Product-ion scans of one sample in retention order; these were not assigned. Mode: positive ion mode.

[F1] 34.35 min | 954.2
main peaks (> 25 %): 643.0; 644.1; 675.0; 675.9 | other peaks (≤ 25 %): 615.2; 616.1; 617.1; 629.1; 673.8; 894.1; 895.1

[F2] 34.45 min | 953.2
main peaks (> 25 %): 643.0; 674.0; 675.0; 893.2 | other peaks (≤ 25 %): 615.1; 616.0; 627.9; 628.9; 675.8; 894.1

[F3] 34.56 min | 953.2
main peaks (> 25 %): 615.1; 643.0; 674.0; 675.0; 893.2 | other peaks (≤ 25 %): 616.2; 627.6; 682.9; 866.1; 894.2; 920.3; 953.4

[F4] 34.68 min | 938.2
main peaks (> 25 %): 601.2; 627.9; 660.0; 879.2 | other peaks (≤ 25 %): 555.1; 593.8; 594.6; 595.3; 658.9; 668.2

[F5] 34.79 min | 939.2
main peaks (> 25 %): 601.2; 602.2; 627.9; 660.0; 661.0; 879.2; 880.2 | other peaks (≤ 25 %): 555.1; 556.0; 574.0; 594.0; 595.1; 596.5; 608.4; 629.0; 659.2; 852.3; 907.1

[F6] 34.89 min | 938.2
main peaks (> 25 %): 601.2; 627.9; 660.0; 879.2 | other peaks (≤ 25 %): 555.0; 593.3; 594.5; 595.3; 627.3; 659.2

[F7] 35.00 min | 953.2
main peaks (> 25 %): 615.1; 643.1; 674.0; 675.0 | other peaks (≤ 25 %): 588.1; 614.4; 616.1; 627.9; 628.9; 673.4; 893.1; 894.2

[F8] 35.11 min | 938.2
main peaks (> 25 %): 601.1; 627.9; 660.0; 879.2 | other peaks (≤ 25 %): 555.0; 594.8; 595.5; 659.3; 667.9

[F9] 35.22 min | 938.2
main peaks (> 25 %): 601.1; 627.9; 659.9; 879.2 | other peaks (≤ 25 %): 555.1; 584.1; 594.6; 595.3; 878.5

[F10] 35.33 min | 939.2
main peaks (> 25 %): 601.1; 602.1; 627.9; 660.0; 661.0; 879.2; 880.2 | other peaks (≤ 25 %): 555.1; 556.0; 594.3; 595.4; 596.5; 629.0; 658.9; 852.3

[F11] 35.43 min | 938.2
main peaks (> 25 %): 601.2; 627.9; 660.0; 879.2 | other peaks (≤ 25 %): 555.0; 594.5; 595.2; 659.0; 878.6

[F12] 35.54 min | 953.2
main peaks (> 25 %): 615.1; 643.0; 674.0; 675.0 | other peaks (≤ 25 %): 591.3; 616.2; 628.0; 642.3; 673.3; 866.1; 893.2; 894.3; 953.5

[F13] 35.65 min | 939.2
main peaks (> 25 %): 601.2; 602.2; 627.9; 660.0; 661.0; 879.2; 880.2 | other peaks (≤ 25 %): 555.2; 556.1; 574.2; 594.8; 595.6; 596.4; 629.0; 852.1; 939.4

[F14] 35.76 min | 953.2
main peaks (> 25 %): 615.1; 643.1; 674.0; 675.0 | other peaks (≤ 25 %): 616.1; 623.3; 893.2; 894.2; 924.6

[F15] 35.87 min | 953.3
main peaks (> 25 %): 615.1; 643.0; 674.0; 675.0; 893.1 | other peaks (≤ 25 %): 616.1; 894.2

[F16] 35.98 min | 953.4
main peaks (> 25 %): 615.2; 643.1; 674.0; 675.0 | other peaks (≤ 25 %): 616.2; 866.1; 893.2; 894.2

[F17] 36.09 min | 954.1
main peaks (> 25 %): 643.1; 675.0 | other peaks (≤ 25 %): 615.2; 616.1; 617.1; 644.0; 673.5; 674.1; 676.1; 894.2; 895.2

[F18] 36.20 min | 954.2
main peaks (> 25 %): 643.0; 675.0; 676.0 | other peaks (≤ 25 %): 615.2; 616.1; 617.2; 644.1; 673.9; 894.2; 895.1

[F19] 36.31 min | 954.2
main peaks (> 25 %): 643.0; 675.0; 676.0 | other peaks (≤ 25 %): 615.1; 616.1; 617.1; 629.1; 644.1; 674.0; 866.4; 894.2; 895.2

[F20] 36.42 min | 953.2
main peaks (> 25 %): 615.1; 643.0; 674.0; 675.0 | other peaks (≤ 25 %): 588.1; 616.1; 629.2; 893.2; 894.1; 953.3

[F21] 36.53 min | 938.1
main peaks (> 25 %): 601.2; 627.9; 660.0; 879.2 | other peaks (≤ 25 %): 555.0; 593.8; 594.8; 595.4; 613.0; 658.1; 659.2; 909.2

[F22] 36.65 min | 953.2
main peaks (> 25 %): 615.1; 643.1; 674.0; 675.0; 893.2 | other peaks (≤ 25 %): 588.4; 616.1; 629.1; 642.2; 654.9; 673.2; 680.6; 866.2; 894.2; 920.1; 951.4

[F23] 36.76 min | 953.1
main peaks (> 25 %): 615.1; 643.0; 673.9; 675.0; 893.1 | other peaks (≤ 25 %): 616.2; 629.2; 641.1; 641.9; 673.0; 821.1; 866.2; 894.2; 920.1; 951.4

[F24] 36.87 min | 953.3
main peaks (> 25 %): 615.1; 643.1; 674.0; 675.0; 893.2 | other peaks (≤ 25 %): 588.0; 616.1; 629.0; 642.0; 673.2; 866.3; 894.2; 953.6

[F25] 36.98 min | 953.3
main peaks (> 25 %): 615.1; 616.1; 643.0; 674.0; 675.0 | other peaks (≤ 25 %): 588.1; 629.1; 712.6; 866.3; 893.1; 894.1; 919.9

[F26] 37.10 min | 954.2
main peaks (> 25 %): 675.0; 676.0 | other peaks (≤ 25 %): 615.1; 616.1; 617.1; 629.1; 630.0; 642.5; 643.1; 644.0; 674.0; 894.2; 895.2; 954.0

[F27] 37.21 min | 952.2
main peaks (> 25 %): 615.1; 674.0; 893.1 | other peaks (≤ 25 %): 541.9; 595.2; 640.0; 641.1; 654.8; 655.9; 672.2; 673.1; 865.2; 891.9; 907.4; 919.2; 951.9

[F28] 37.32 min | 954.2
main peaks (> 25 %): 675.0; 676.0 | other peaks (≤ 25 %): 615.2; 616.2; 617.1; 643.1; 644.1; 673.9; 866.1; 894.3; 895.2; 954.3

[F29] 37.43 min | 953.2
main peaks (> 25 %): 615.1; 616.1; 674.0; 675.0; 893.1; 894.2 | other peaks (≤ 25 %): 623.5; 627.0; 629.1; 638.7; 642.0; 643.0; 646.6; 672.7; 673.3; 866.2; 907.2; 919.5; 920.2; 921.2; 934.0; 953.3

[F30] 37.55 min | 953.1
main peaks (> 25 %): 615.1; 616.1; 674.0; 675.0; 893.1 | other peaks (≤ 25 %): 588.2; 627.1; 628.9; 641.4; 642.3; 643.2; 672.4; 894.1; 920.2; 953.4

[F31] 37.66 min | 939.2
main peaks (> 25 %): 601.1; 660.0; 661.0; 879.1; 880.2 | other peaks (≤ 25 %): 555.0; 574.2; 595.0; 602.1; 627.8; 629.0; 659.2; 789.3; 852.1; 906.8

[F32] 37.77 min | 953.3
main peaks (> 25 %): 615.1; 673.9; 675.0; 893.2 | other peaks (≤ 25 %): 587.9; 616.1; 642.1; 643.1; 866.3; 894.2; 953.4

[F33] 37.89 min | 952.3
main peaks (> 25 %): 615.1; 674.0; 893.3 | other peaks (≤ 25 %): 641.0; 653.9; 672.1; 673.0; 870.4; 901.1; 905.4; 908.2; 919.0; 919.8

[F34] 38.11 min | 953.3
main peaks (> 25 %): 615.1; 616.1; 674.0; 675.0 | other peaks (≤ 25 %): 629.1; 643.1; 654.3; 672.9; 866.3; 893.2; 894.2; 920.0; 934.1

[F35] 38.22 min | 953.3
main peaks (> 25 %): 615.1; 616.1; 674.0; 675.0; 893.1 | other peaks (≤ 25 %): 629.1; 642.9; 673.1; 683.0; 866.2; 894.2; 920.6; 935.2; 953.4

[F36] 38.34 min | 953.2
main peaks (> 25 %): 615.0; 616.1; 674.0; 675.0; 893.2 | other peaks (≤ 25 %): 543.0; 641.1; 641.9; 643.0; 647.0; 654.0; 673.4; 866.3; 894.2; 920.1; 921.5; 951.4; 953.3

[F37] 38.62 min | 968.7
main peaks (> 25 %): 646.4; 689.1; 690.0; 690.9 | other peaks (≤ 25 %): 541.3; 630.8; 644.0; 645.1

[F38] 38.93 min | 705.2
main peaks (> 25 %): 579.1 | other peaks (≤ 25 %): 326.8; 453.0; 705.0

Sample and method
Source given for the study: six distinct collections of cyanobacteria
Acquired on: LCQ Classic
Preparation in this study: Cyanobacterial extracts fractionated into nine fractions by polarity; LC-MS/MS on an LCQ Classic.
Sample: fraction: C
Title: Molecular networking as a dereplication strategy-Figure 3
MassIVE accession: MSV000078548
